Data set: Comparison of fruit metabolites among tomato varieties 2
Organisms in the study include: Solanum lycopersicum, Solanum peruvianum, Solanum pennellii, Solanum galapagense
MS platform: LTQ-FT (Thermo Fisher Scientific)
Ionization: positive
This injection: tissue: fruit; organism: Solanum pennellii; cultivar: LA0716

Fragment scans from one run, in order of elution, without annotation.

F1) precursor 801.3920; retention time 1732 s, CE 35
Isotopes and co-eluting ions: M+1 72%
769.226 <1.00>
757.241 <0.61>
269.130 <0.41>
686.131 <0.29>
745.303 <0.24>
583.334 <0.23>
639.331 <0.23>
783.606 <0.21>
543.280 <0.20>
539.963 <0.18>
676.435 <0.16>
731.797 <0.15>
565.176 <0.14>
677.282 <0.13>
616.361 <0.11>
755.241 <0.11>
739.470 <0.10>
459.230 <0.10>
522.240 <0.10>
736.395 <0.08>
741.388 <0.08>
345.251 <0.08>

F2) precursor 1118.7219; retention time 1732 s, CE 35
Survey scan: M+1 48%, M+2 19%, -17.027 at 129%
944.539 <1.00>
937.812 <0.91>
924.131 <0.61>
740.918 <0.54>
774.323 <0.44>
1090.879 <0.37>
989.548 <0.23>
710.566 <0.19>

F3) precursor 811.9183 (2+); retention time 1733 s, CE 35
737.486 <1.00>
680.948 <0.49>
736.801 <0.33>
680.200 <0.21>
788.812 <0.18>
723.578 <0.13>
1165.550 <0.13>
1166.472 <0.13>
666.695 <0.13>
794.044 <0.10>
722.752 <0.08>
1223.643 <0.07>
1066.461 <0.07>
1222.556 <0.06>
1067.507 <0.05>
802.447 <0.05>
1164.515 <0.05>
728.464 <0.05>
789.499 <0.04>
1167.411 <0.04>
995.426 <0.03>
738.492 <0.03>

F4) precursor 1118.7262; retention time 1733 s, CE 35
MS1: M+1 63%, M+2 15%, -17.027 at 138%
1082.683 <1.00>
794.375 <0.56>
648.356 <0.52>
824.237 <0.45>
956.006 <0.34>

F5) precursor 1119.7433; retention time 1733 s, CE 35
956.008 <1.00>
1101.433 <0.90>
702.039 <0.72>
911.516 <0.47>
341.002 <0.33>
1094.289 <0.28>
851.591 <0.28>
1095.192 <0.17>
795.256 <0.14>
702.922 <0.12>
985.261 <0.10>

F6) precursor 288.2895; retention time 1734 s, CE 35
120.108 <1.00>
102.118 <0.44>
212.218 <0.04>
269.970 <0.04>
118.063 <0.03>
225.967 <0.02>

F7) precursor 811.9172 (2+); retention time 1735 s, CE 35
737.543 <1.00>
680.740 <0.50>
736.729 <0.48>
1166.502 <0.20>
788.826 <0.17>
666.575 <0.13>
1165.454 <0.12>
723.545 <0.12>
794.134 <0.11>
679.913 <0.09>
722.710 <0.08>
789.657 <0.07>
1223.583 <0.07>
681.501 <0.07>
1164.476 <0.06>
1067.454 <0.06>
1066.431 <0.06>
802.734 <0.05>
728.658 <0.05>
1222.724 <0.05>
1167.516 <0.04>
996.544 <0.03>

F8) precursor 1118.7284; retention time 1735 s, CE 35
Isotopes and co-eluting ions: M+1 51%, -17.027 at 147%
692.451 <1.00>
794.493 <0.79>
980.980 <0.43>
1100.424 <0.42>
500.377 <0.41>
956.571 <0.22>
487.193 <0.21>
809.430 <0.09>
978.240 <0.07>

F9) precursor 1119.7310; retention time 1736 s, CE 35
1085.099 <1.00>
1001.505 <0.55>
1083.409 <0.40>
504.065 <0.32>
827.364 <0.22>
963.435 <0.14>

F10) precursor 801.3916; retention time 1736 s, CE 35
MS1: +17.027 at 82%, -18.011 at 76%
639.408 <1.00>
788.357 <0.74>
749.305 <0.61>
753.866 <0.57>
783.015 <0.50>
779.336 <0.49>
657.436 <0.43>
728.224 <0.39>
671.384 <0.34>
609.118 <0.31>
768.882 <0.30>
472.846 <0.30>
719.582 <0.30>
625.483 <0.30>
670.427 <0.28>
783.691 <0.28>
713.455 <0.26>
595.041 <0.24>
617.482 <0.23>
757.430 <0.21>
627.933 <0.21>
489.275 <0.20>

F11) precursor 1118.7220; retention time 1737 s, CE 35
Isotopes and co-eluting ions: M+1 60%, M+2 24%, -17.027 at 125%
911.780 <1.00>
1003.156 <0.77>
924.473 <0.20>
1061.693 <0.15>
347.346 <0.11>
1101.037 <0.10>

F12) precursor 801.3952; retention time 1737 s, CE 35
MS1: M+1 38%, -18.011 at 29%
763.026 <1.00>
783.346 <0.81>
754.198 <0.57>
731.080 <0.52>
713.497 <0.45>
654.291 <0.41>
788.349 <0.39>
749.235 <0.34>
415.755 <0.30>
613.771 <0.26>
545.961 <0.26>
577.066 <0.23>
759.316 <0.23>
627.402 <0.22>
572.244 <0.20>
787.720 <0.19>
512.183 <0.18>
570.122 <0.17>
757.187 <0.16>
397.300 <0.15>
782.580 <0.14>
639.257 <0.14>

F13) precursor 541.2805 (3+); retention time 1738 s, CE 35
736.298 <1.00>
736.914 <0.68>
491.327 <0.19>
509.669 <0.14>
525.666 <0.09>
680.063 <0.08>
497.700 <0.04>
582.872 <0.03>
456.188 <0.03>
482.109 <0.02>
626.318 <0.02>

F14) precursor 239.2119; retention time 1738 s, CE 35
221.058 <1.00>
219.062 <0.62>
169.185 <0.26>
204.008 <0.26>
197.924 <0.23>
119.162 <0.20>
138.974 <0.18>
171.144 <0.17>
183.117 <0.16>
203.000 <0.12>
207.014 <0.11>
212.148 <0.11>
222.258 <0.11>
181.218 <0.10>
179.169 <0.09>
79.028 <0.09>
167.937 <0.08>
177.133 <0.07>
210.994 <0.07>
77.071 <0.06>
137.083 <0.06>
142.991 <0.05>

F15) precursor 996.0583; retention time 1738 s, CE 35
902.590 <1.00>
731.329 <0.98>
877.291 <0.25>
792.557 <0.20>
926.634 <0.19>
504.233 <0.14>
732.355 <0.14>
917.947 <0.12>
811.785 <0.11>
932.046 <0.11>
783.534 <0.11>
579.477 <0.10>
820.712 <0.09>
734.218 <0.08>
637.889 <0.08>
868.939 <0.08>
928.447 <0.08>
903.562 <0.08>
713.294 <0.07>
859.182 <0.07>
853.466 <0.07>
755.218 <0.07>

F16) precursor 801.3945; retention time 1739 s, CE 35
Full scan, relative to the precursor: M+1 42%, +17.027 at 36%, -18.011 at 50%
783.052 <1.00>
708.805 <0.56>
740.202 <0.55>
660.851 <0.50>
639.549 <0.38>
666.556 <0.33>
759.826 <0.32>
682.246 <0.30>
678.312 <0.23>
757.495 <0.23>
613.675 <0.20>
585.268 <0.20>
661.863 <0.17>
287.323 <0.15>
439.386 <0.15>
422.155 <0.15>
727.990 <0.13>
603.317 <0.12>
711.298 <0.11>
658.020 <0.11>
736.489 <0.10>
606.271 <0.10>

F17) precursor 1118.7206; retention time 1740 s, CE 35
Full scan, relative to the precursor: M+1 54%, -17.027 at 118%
671.453 <1.00>
1100.799 <0.70>
858.461 <0.56>
986.215 <0.35>
921.564 <0.31>
532.260 <0.28>
682.306 <0.22>

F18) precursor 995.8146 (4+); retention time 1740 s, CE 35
1083.619 <1.00>
1064.002 <0.78>
731.167 <0.74>
1198.501 <0.63>
902.541 <0.51>
1113.458 <0.36>
1353.306 <0.36>
1170.183 <0.26>
926.834 <0.20>
1199.229 <0.16>
877.429 <0.14>
1121.295 <0.14>
1159.364 <0.11>
792.524 <0.11>
1122.476 <0.10>
1197.021 <0.10>
917.881 <0.09>
1084.902 <0.08>
1114.114 <0.08>
1175.143 <0.07>
504.140 <0.07>
1123.715 <0.06>

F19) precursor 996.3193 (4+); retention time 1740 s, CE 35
1083.881 <1.00>
1198.814 <0.93>
1113.773 <0.73>
1064.227 <0.73>
731.208 <0.69>
902.716 <0.42>
1159.485 <0.32>
1353.699 <0.27>
1353.087 <0.20>
1121.277 <0.19>
1170.906 <0.18>
918.120 <0.17>
1170.099 <0.15>
926.870 <0.14>
1122.399 <0.13>
504.288 <0.11>
792.217 <0.11>
1199.793 <0.10>
1065.159 <0.10>
732.362 <0.10>
783.370 <0.08>
877.756 <0.08>

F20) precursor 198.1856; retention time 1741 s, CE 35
83.008 <1.00>
97.047 <0.82>
107.104 <0.71>
121.132 <0.62>
93.050 <0.57>
69.038 <0.52>
81.084 <0.46>
79.091 <0.42>
111.124 <0.34>
128.160 <0.28>
135.125 <0.23>
109.092 <0.18>
124.146 <0.18>
67.096 <0.17>
123.051 <0.12>
139.162 <0.11>
163.190 <0.11>
181.211 <0.09>
91.105 <0.04>
96.058 <0.04>
98.086 <0.03>
99.104 <0.03>

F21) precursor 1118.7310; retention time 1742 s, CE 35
819.477 <1.00>
752.265 <0.61>
1018.864 <0.30>
902.400 <0.23>
510.419 <0.22>
936.401 <0.21>
355.324 <0.18>
1100.570 <0.09>

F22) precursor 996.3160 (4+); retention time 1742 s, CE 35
1083.846 <1.00>
1198.821 <0.98>
1064.021 <0.81>
731.294 <0.73>
1113.802 <0.71>
902.760 <0.52>
1064.621 <0.46>
1353.267 <0.46>
1170.205 <0.29>
926.942 <0.28>
1121.533 <0.26>
1159.367 <0.25>
792.427 <0.24>
877.535 <0.24>
1354.136 <0.21>
504.258 <0.17>
1199.721 <0.15>
917.880 <0.14>
732.433 <0.14>
1010.122 <0.11>
1274.249 <0.11>
820.733 <0.10>

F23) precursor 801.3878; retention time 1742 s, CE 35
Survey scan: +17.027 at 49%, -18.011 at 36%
553.195 <1.00>
749.240 <0.85>
782.882 <0.70>
736.366 <0.51>
690.782 <0.51>
639.280 <0.46>
756.940 <0.40>
679.818 <0.40>
704.502 <0.37>
539.955 <0.37>
724.093 <0.33>
708.896 <0.29>
604.649 <0.28>
629.167 <0.28>
671.286 <0.25>
703.417 <0.25>
618.553 <0.24>
477.337 <0.21>
492.932 <0.17>
561.243 <0.15>
662.174 <0.15>
663.984 <0.14>

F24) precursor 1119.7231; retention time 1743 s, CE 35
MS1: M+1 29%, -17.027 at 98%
1103.285 <1.00>
1101.270 <0.36>
927.462 <0.20>
663.550 <0.18>
495.239 <0.10>
633.291 <0.08>
909.272 <0.05>

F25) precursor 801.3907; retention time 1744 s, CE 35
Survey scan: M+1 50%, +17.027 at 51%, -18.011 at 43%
776.960 <1.00>
790.414 <0.95>
783.529 <0.79>
677.270 <0.61>
736.213 <0.59>
786.644 <0.50>
637.956 <0.48>
477.514 <0.45>
773.680 <0.43>
765.183 <0.34>
571.517 <0.32>
723.759 <0.25>
620.895 <0.23>
655.504 <0.22>
603.055 <0.21>
419.400 <0.18>
749.622 <0.18>
547.525 <0.17>
550.173 <0.17>
445.228 <0.15>
372.094 <0.15>
364.261 <0.14>

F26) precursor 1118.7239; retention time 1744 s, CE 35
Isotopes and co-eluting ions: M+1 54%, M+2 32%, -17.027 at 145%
1054.119 <1.00>
823.527 <0.95>
956.313 <0.76>

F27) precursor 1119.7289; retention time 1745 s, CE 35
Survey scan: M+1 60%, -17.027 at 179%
957.257 <1.00>
398.012 <0.57>
1101.233 <0.52>
855.105 <0.45>
1052.806 <0.36>
1015.293 <0.21>
909.346 <0.17>
853.489 <0.14>

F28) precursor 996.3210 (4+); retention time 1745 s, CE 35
1083.853 <1.00>
1198.809 <0.62>
731.265 <0.41>
1064.538 <0.41>
1063.929 <0.34>
902.730 <0.33>
1113.549 <0.28>
1114.151 <0.27>
1121.438 <0.20>
1353.063 <0.18>
1159.656 <0.17>
1353.716 <0.16>
504.283 <0.13>
732.367 <0.13>
1170.223 <0.12>
926.663 <0.10>
927.484 <0.10>
1199.591 <0.10>
877.361 <0.08>
1122.470 <0.08>
1123.523 <0.07>
1274.087 <0.07>

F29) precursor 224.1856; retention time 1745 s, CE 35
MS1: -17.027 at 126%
207.103 <1.00>
208.127 <0.64>
183.011 <0.51>
196.976 <0.09>
214.899 <0.07>
210.095 <0.06>
178.181 <0.05>
153.155 <0.04>
200.774 <0.04>
160.985 <0.04>
193.211 <0.03>
190.117 <0.03>
188.131 <0.02>
134.175 <0.02>
198.851 <0.02>

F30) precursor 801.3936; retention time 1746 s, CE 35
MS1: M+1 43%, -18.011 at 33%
727.800 <1.00>
669.525 <0.60>
768.918 <0.49>
690.458 <0.41>
639.216 <0.36>
551.691 <0.35>
783.247 <0.35>
675.944 <0.32>
671.460 <0.30>
725.408 <0.20>
757.347 <0.19>
614.164 <0.16>
575.390 <0.15>
642.890 <0.15>
646.264 <0.14>
618.884 <0.13>
621.226 <0.11>
518.457 <0.10>
594.608 <0.09>
593.960 <0.07>
477.346 <0.07>
495.316 <0.07>
